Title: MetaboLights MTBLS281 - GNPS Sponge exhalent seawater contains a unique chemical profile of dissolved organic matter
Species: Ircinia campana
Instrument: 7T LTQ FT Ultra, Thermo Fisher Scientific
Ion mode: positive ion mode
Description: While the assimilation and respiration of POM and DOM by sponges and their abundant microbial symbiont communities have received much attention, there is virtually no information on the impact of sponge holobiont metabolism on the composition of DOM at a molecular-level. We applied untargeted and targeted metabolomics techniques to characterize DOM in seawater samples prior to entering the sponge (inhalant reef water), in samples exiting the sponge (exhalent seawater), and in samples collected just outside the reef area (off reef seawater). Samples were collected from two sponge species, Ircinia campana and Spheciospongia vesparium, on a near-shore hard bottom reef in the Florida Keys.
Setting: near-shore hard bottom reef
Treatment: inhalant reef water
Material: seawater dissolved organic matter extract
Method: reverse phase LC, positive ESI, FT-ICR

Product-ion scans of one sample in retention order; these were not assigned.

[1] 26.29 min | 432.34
414.2146 : 1000
391.2018 : 809
409.1463 : 340
415.0567 : 204
405.2540 : 165
432.3394 : 149
389.0921 : 146
396.2513 : 97
388.2725 : 93
375.3520 : 76

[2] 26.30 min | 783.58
765.2882 : 1000
747.1021 : 530
439.0197 : 426
652.2881 : 426
666.2834 : 425
663.5832 : 293
635.2690 : 286
645.6658 : 286
725.5639 : 274
459.1557 : 266

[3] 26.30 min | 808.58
790.0190 : 1000
761.9194 : 861
746.8017 : 667
379.9792 : 530
766.3149 : 489
374.1927 : 443
392.4811 : 438
503.4701 : 427
494.3794 : 397
477.7982 : 342

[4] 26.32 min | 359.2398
341.1460 : 1000
342.1476 : 386
315.1539 : 281
300.1315 : 229
313.1079 : 169
316.2199 : 165
301.1538 : 156
340.2170 : 152
331.2280 : 149
299.0271 : 142

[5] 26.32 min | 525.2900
507.1486 : 1000
481.1564 : 459
508.1898 : 310
463.1360 : 241
479.6955 : 222
497.1545 : 211
464.9411 : 182
489.3129 : 179
488.7617 : 163
498.2438 : 152

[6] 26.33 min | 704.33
686.3466 : 1000
687.1804 : 790
661.2485 : 299
660.4146 : 278
522.4675 : 243
658.1451 : 241
352.2996 : 230
449.1614 : 222
630.4255 : 204
477.4002 : 193

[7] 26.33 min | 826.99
808.3780 : 1000
809.0689 : 815
782.2525 : 581
711.0079 : 525
591.2621 : 432
769.4470 : 389
457.8628 : 370
783.3083 : 345
481.3659 : 312
797.3699 : 305

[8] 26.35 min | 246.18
228.0440 : 1000
218.0943 : 433
231.0541 : 306
215.1912 : 274
204.0944 : 271
229.1298 : 264
187.9871 : 191
187.1008 : 177
203.1898 : 166
200.1571 : 160

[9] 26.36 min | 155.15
72.9241 : 1000
112.9945 : 303
136.8490 : 265
108.8656 : 176
137.9163 : 129
127.1561 : 79
111.9982 : 61
96.9633 : 61
97.9867 : 48
99.0665 : 38

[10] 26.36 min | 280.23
262.0656 : 1000
280.2299 : 678
263.1659 : 272
252.1478 : 155
245.1847 : 148
233.9943 : 144
220.9775 : 132
235.1300 : 80
251.2074 : 71
238.0047 : 70

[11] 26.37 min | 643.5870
625.2712 : 1000
626.2606 : 583
600.2045 : 552
561.2133 : 350
611.1786 : 204
615.3232 : 183
607.0104 : 181
597.1443 : 179
517.3554 : 176
408.9417 : 173

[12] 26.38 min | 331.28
313.2012 : 1000
314.0554 : 142
304.1527 : 75
287.1063 : 68
303.1215 : 66
295.1386 : 63
288.2021 : 61
272.1531 : 58
285.1701 : 52
286.1978 : 48

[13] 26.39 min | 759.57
741.3630 : 1000
701.3233 : 399
740.8156 : 354
663.7993 : 349
715.2421 : 333
481.1225 : 306
729.4497 : 301
573.5203 : 284
749.9874 : 255
505.0889 : 252

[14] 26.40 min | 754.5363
695.3796 : 1000
571.5396 : 125
579.3765 : 41
550.0860 : 36
663.3738 : 29
695.9982 : 28
334.1080 : 27
653.1891 : 25
724.1071 : 25
367.2849 : 24

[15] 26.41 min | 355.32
314.1900 : 1000
313.1752 : 570
337.0279 : 279
332.1031 : 253
331.1882 : 153
311.1908 : 127
338.2174 : 125
296.2823 : 112
328.1190 : 80
327.1618 : 79

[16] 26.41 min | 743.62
725.1559 : 1000
726.1816 : 357
683.1555 : 346
571.5338 : 256
662.7192 : 171
699.4018 : 155
476.1852 : 150
697.3005 : 141
433.0491 : 135
375.3507 : 133

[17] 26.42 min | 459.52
441.2004 : 1000
442.2271 : 609
415.2184 : 274
432.2549 : 155
423.2697 : 148
429.2888 : 113
397.2195 : 112
424.3025 : 106
416.4354 : 101
431.3937 : 95

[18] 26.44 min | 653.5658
635.2147 : 1000
636.2964 : 566
610.2434 : 382
607.4852 : 351
617.3141 : 349
555.3179 : 253
387.4294 : 247
373.1088 : 211
477.1689 : 208
388.3247 : 187

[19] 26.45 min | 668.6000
650.3107 : 1000
651.2107 : 369
589.0150 : 326
636.2206 : 301
488.3427 : 245
633.3198 : 235
623.9974 : 235
496.4780 : 200
632.4967 : 199
638.3738 : 187

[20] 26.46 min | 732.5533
496.1265 : 1000
559.3021 : 536
714.7349 : 407
696.3290 : 401
368.0325 : 385
482.3737 : 364
714.1376 : 343
353.1068 : 303
695.7687 : 297
686.0288 : 264

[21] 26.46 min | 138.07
95.9862 : 1000
120.1474 : 557
109.9981 : 295
120.9191 : 251
96.9449 : 230
110.9157 : 195
68.9105 : 68
95.1246 : 57
108.8739 : 56
82.8680 : 55

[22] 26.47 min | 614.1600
596.0345 : 1000
595.3443 : 892
597.3100 : 829
569.3440 : 402
577.1606 : 378
571.1309 : 372
583.2912 : 304
540.2771 : 277
590.8730 : 254
586.4088 : 252

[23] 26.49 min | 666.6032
649.1313 : 1000
648.4717 : 484
620.8445 : 415
622.9610 : 406
566.1589 : 356
602.4307 : 334
487.3918 : 274
625.2492 : 228
457.1857 : 225
402.3027 : 220

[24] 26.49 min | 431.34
413.2772 : 1000
414.1186 : 171
371.1555 : 90
387.1923 : 84
372.1765 : 75
395.1442 : 73
388.2689 : 73
403.3457 : 49
386.1892 : 43
373.3705 : 38

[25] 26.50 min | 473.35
413.3675 : 1000
431.1897 : 944
455.1650 : 708
429.1859 : 156
456.2572 : 137
430.0683 : 136
437.3062 : 121
427.1430 : 103
412.3067 : 91
445.2005 : 57

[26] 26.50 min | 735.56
717.2453 : 1000
718.2210 : 266
699.1054 : 196
547.2846 : 146
609.0297 : 125
589.5312 : 121
575.6232 : 95
437.3156 : 91
401.1580 : 89
691.2039 : 88

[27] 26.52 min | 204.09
185.9553 : 1000
125.9451 : 645
167.8617 : 324
176.1392 : 159
137.9663 : 126
189.0223 : 121
162.1691 : 75
144.0290 : 73
160.0331 : 48
187.0718 : 44

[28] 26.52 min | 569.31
551.0339 : 1000
552.2684 : 387
525.3511 : 273
511.2364 : 262
541.2678 : 206
523.2703 : 200
507.3063 : 188
550.2263 : 169
479.1998 : 139
551.5684 : 137

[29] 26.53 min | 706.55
688.0007 : 1000
662.2965 : 833
688.6508 : 668
689.3673 : 515
425.3942 : 458
587.3269 : 445
232.0561 : 402
670.8629 : 370
609.2872 : 346
362.2902 : 328

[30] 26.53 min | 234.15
216.0431 : 1000
192.0935 : 283
206.1291 : 233
188.0240 : 225
191.1289 : 150
217.0742 : 137
176.1097 : 122
190.0564 : 108
164.0801 : 104
178.1568 : 95
